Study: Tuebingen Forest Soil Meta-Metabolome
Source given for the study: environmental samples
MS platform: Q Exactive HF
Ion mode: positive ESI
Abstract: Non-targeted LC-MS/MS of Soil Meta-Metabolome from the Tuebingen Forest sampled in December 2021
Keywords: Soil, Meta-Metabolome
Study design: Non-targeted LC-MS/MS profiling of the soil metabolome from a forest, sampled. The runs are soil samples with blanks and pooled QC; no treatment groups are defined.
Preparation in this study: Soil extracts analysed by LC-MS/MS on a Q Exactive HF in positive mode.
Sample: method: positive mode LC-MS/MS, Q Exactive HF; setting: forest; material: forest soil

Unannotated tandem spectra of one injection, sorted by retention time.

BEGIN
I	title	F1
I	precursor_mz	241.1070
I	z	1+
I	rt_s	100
# mass	relative abundance
55.9351	64
72.9378	63
74.0970	89
81.0704	67
86.0969	61
93.0703	58
95.0496	59
97.0651	57
99.0445	71
107.0858	61
109.0652	55
123.0804	72
135.0805	64
149.0960	79
163.0752	57
165.0911	63
174.0913	53
201.0209	100
END

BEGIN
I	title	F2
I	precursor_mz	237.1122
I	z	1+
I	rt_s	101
# mass	relative abundance
55.9351	100
93.0704	51
105.0702	52
107.0858	56
109.0652	50
119.0858	56
133.1012	48
135.0804	68
149.0961	54
151.0756	58
161.0961	48
179.1063	50
185.9011	52
191.1065	56
193.0858	67
203.9117	84
233.9223	56
237.1102	52
END

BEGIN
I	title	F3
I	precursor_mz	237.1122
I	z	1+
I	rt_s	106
# mass	relative abundance
55.9351	100
93.0703	58
95.0496	53
99.0445	52
107.0859	61
109.0652	57
119.0856	58
121.0651	58
133.1012	54
135.0806	79
149.0961	61
151.0389	54
151.0754	56
177.0912	57
179.1062	53
193.0854	56
203.9119	70
237.1100	53
END

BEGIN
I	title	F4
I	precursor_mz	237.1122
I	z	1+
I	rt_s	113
# mass	relative abundance
55.9351	100
93.0702	64
95.0495	62
99.0445	61
105.0702	69
107.0859	61
109.0651	59
119.0857	70
121.0650	60
133.1012	67
135.0806	86
149.0962	72
177.0912	62
179.1066	63
185.9009	58
191.1065	72
193.0853	61
203.9117	85
END

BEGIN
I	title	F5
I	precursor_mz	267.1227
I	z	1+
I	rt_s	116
# mass	relative abundance
55.9351	70
74.0970	70
93.0704	65
99.0444	63
105.0702	61
107.0859	65
109.0651	72
119.0857	68
123.0805	55
133.1012	62
135.0803	63
137.0597	81
147.0804	66
149.0963	64
151.0389	100
161.0961	78
207.1008	56
267.1266	60
END

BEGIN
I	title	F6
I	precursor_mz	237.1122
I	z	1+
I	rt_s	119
# mass	relative abundance
55.9351	100
59.0498	86
93.0704	69
99.0445	70
107.0858	80
109.0650	69
119.0857	80
121.0651	67
133.1012	74
135.0805	82
149.0962	73
161.0959	84
175.1119	68
177.0910	78
179.1064	79
191.1064	71
203.9116	74
237.1105	70
END

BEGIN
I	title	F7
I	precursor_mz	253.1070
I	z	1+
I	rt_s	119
# mass	relative abundance
55.9351	89
74.0970	81
81.0703	84
93.0703	81
95.0859	77
99.0444	96
105.0702	76
107.0858	98
109.0650	87
119.0857	95
121.1013	79
123.0805	74
133.1012	70
135.0804	76
147.0803	79
149.0960	100
177.0908	93
191.1066	82
END

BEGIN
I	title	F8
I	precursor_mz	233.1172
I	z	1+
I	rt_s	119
# mass	relative abundance
93.0703	52
105.0703	74
119.0857	82
131.0855	61
133.1012	54
135.0805	52
145.1011	71
147.0804	81
161.0962	67
173.0962	76
175.0754	100
175.1115	81
188.9247	58
189.0908	76
189.1273	51
193.9300	91
211.9408	99
233.1158	63
END

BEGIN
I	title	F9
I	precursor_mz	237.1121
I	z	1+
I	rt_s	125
# mass	relative abundance
55.9351	89
93.0703	68
95.0496	68
99.0445	79
105.0702	74
107.0858	88
109.0650	74
119.0858	71
133.1013	75
135.0805	100
149.0961	88
161.0961	72
175.1117	71
177.0912	74
179.1067	76
191.1065	80
203.9116	63
237.1106	69
END

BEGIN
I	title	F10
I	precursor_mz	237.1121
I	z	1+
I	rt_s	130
# mass	relative abundance
93.0703	85
99.0444	79
105.0703	76
107.0858	98
109.0651	87
119.0856	93
121.0650	84
121.1013	77
123.0805	71
133.1012	90
135.0804	100
149.0961	88
161.0962	98
175.1117	85
177.0910	83
179.1064	85
191.1066	88
237.1108	89
END

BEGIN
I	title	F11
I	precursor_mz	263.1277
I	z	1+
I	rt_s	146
# mass	relative abundance
105.0701	60
119.0857	63
131.0856	64
135.0805	57
145.1012	75
147.0805	60
159.0806	57
159.1167	71
161.0962	72
173.0962	67
175.1118	80
177.0909	68
203.1066	66
205.1218	62
217.1222	66
219.1011	72
247.0957	60
263.1267	100
END

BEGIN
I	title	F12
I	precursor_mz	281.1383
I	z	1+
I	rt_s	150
# mass	relative abundance
74.0970	98
93.0704	45
95.0496	65
99.0445	100
105.0702	45
107.0859	60
109.0652	58
119.0856	61
123.0806	44
133.1012	58
145.1011	52
149.0960	67
159.1169	45
161.0961	55
175.1119	64
203.1068	52
217.1222	55
281.1417	87
END

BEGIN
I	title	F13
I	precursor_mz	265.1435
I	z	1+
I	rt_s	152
# mass	relative abundance
93.0703	63
99.0444	87
105.0702	62
107.0858	69
109.0651	77
119.0857	85
133.1012	86
135.0804	64
145.1011	76
149.0961	68
159.1168	72
161.0961	100
175.1116	70
189.0910	62
203.1065	72
205.1216	66
221.1168	66
265.1416	100
END

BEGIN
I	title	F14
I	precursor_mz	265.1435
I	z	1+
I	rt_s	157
# mass	relative abundance
93.0703	65
99.0444	83
105.0702	59
107.0858	68
109.0651	60
119.0857	83
123.0806	58
131.0857	58
133.1013	82
135.0805	59
145.1012	77
159.1168	71
161.0960	100
175.1119	67
189.0910	58
203.1067	70
205.1219	66
265.1418	99
END

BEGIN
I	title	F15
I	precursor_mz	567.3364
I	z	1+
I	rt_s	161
# mass	relative abundance
147.0441	13
182.1902	11
191.0354	6
217.0521	4
235.0625	11
236.1256	25
295.1627	100
296.1660	16
END

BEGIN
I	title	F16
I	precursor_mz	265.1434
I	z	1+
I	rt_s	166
# mass	relative abundance
93.0703	75
99.0444	100
105.0702	59
107.0858	78
109.0650	68
119.0857	85
123.0806	60
133.1012	66
135.0805	57
145.1011	68
149.0961	62
159.1167	64
161.0960	79
175.1118	58
201.1271	55
205.1220	73
219.1378	61
265.1421	98
END

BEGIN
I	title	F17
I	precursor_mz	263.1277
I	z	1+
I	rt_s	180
# mass	relative abundance
91.0546	59
107.0858	52
119.0857	64
131.0855	55
135.0804	54
145.1011	68
159.1169	65
161.0960	64
173.0961	52
173.1324	62
175.1117	66
201.1273	63
203.1066	58
205.1218	55
217.1221	100
219.1373	70
247.1321	63
263.1264	93
END

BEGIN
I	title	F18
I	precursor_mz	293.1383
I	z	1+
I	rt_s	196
# mass	relative abundance
69.0341	55
93.0703	48
99.0444	46
107.0858	55
119.0856	54
121.0649	46
135.0804	57
145.1010	55
157.1010	47
159.1167	71
161.0960	48
175.1117	81
187.1115	75
203.1065	76
229.1221	56
231.1009	100
231.1372	47
293.1367	73
END

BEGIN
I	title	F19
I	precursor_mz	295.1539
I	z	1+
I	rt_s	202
# mass	relative abundance
74.0970	100
81.0704	48
93.0703	62
95.0860	62
107.0494	86
107.0858	76
109.1015	46
119.0857	69
121.1013	44
133.0648	48
135.0805	48
145.1012	54
159.1169	74
187.1117	46
200.1285	50
205.1220	60
233.1165	75
279.1219	52
END

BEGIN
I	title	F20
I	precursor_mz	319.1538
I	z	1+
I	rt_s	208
# mass	relative abundance
74.0970	75
93.0704	40
107.0858	47
119.0858	47
135.0805	41
145.1012	42
157.1012	42
159.1168	48
171.1168	54
187.1118	58
199.1119	48
203.1066	57
213.1273	57
215.1068	100
229.1219	64
257.1167	47
275.1271	46
319.1524	53
END

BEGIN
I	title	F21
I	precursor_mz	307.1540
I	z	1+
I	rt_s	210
# mass	relative abundance
74.0971	100
93.0703	53
95.0860	56
107.0859	78
109.0651	57
119.0857	60
121.1014	53
135.0805	56
145.1012	66
157.1012	55
159.1169	61
161.0960	54
175.1119	60
187.1119	53
201.1274	53
203.1068	57
243.1376	71
307.1528	99
END

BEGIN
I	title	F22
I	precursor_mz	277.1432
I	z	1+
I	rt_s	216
# mass	relative abundance
101.0600	34
105.0701	32
107.0858	43
119.0857	38
145.1011	42
159.1168	47
171.1168	33
173.0960	38
180.1746	54
187.1117	40
203.0703	55
215.1057	38
215.1423	33
217.1221	33
231.1371	63
233.1163	52
259.1320	32
277.1422	100
END

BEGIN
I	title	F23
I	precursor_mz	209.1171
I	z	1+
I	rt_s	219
# mass	relative abundance
71.0497	56
81.0704	62
83.0497	41
93.0703	76
95.0496	49
95.0859	45
99.0444	67
105.0702	46
107.0858	100
109.0651	57
121.1014	58
133.1012	54
135.0805	46
149.0961	53
151.1118	49
153.0909	41
163.1117	56
209.1145	53
END

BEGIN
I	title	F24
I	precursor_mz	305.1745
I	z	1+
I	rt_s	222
# mass	relative abundance
81.0704	59
95.0859	59
107.0858	85
119.0857	60
145.1012	64
157.1011	66
159.0804	63
159.1169	59
161.0960	63
173.0961	58
187.1117	59
199.1118	60
201.1272	64
241.1572	62
243.1367	100
259.1315	63
261.1469	83
305.1733	76
END

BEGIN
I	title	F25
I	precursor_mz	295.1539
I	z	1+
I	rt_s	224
# mass	relative abundance
74.0970	66
81.0704	51
95.0860	49
107.0494	100
107.0858	67
119.0857	61
121.1013	64
123.0806	49
133.0648	67
135.0804	50
145.1012	59
159.1168	54
163.0754	77
189.1274	51
195.1174	59
231.1380	61
233.1163	53
295.1566	61
END

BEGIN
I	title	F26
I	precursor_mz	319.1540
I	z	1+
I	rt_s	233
# mass	relative abundance
74.0970	64
81.0704	61
93.0703	60
95.0859	70
107.0858	100
119.0857	78
121.1013	66
135.0804	65
145.1012	65
157.1012	62
159.1168	68
161.0960	57
171.1168	57
187.1117	56
213.1273	62
215.1069	57
259.1331	82
319.1526	73
END

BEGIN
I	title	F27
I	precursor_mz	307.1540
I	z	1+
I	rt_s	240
# mass	relative abundance
74.0970	100
81.0704	47
93.0703	41
95.0860	43
107.0858	61
109.0651	38
119.0856	48
133.1012	39
135.0805	40
145.1011	45
159.1168	44
175.1118	42
201.1271	37
215.1429	37
243.1374	51
245.1529	38
261.1477	48
307.1526	81
END

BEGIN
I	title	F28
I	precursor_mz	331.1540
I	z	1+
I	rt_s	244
# mass	relative abundance
85.0653	47
95.0859	27
107.0858	41
135.0805	26
137.0597	43
140.0831	36
147.0804	70
161.0960	28
187.0754	30
225.1272	51
227.1425	42
241.1585	62
267.1375	54
267.1736	38
269.1530	29
285.1845	39
287.1634	49
331.1518	100
END

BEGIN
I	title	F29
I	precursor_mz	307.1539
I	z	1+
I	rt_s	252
# mass	relative abundance
74.0970	40
81.0704	40
93.0703	40
95.0859	47
107.0858	59
119.0857	44
121.1013	44
133.1011	40
145.1011	39
159.1167	42
167.1065	48
201.1272	39
215.1430	45
243.1377	75
245.1528	44
261.1483	77
289.1426	51
307.1526	100
END

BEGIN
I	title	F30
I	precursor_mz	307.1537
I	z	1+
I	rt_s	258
# mass	relative abundance
74.0970	48
81.0704	57
93.0704	49
95.0860	51
107.0859	93
119.0857	48
121.1014	57
145.1012	53
159.1168	50
171.1168	48
175.1118	48
215.1431	59
243.1374	68
245.1528	55
261.1485	100
263.0700	53
291.0648	49
307.1523	59
END
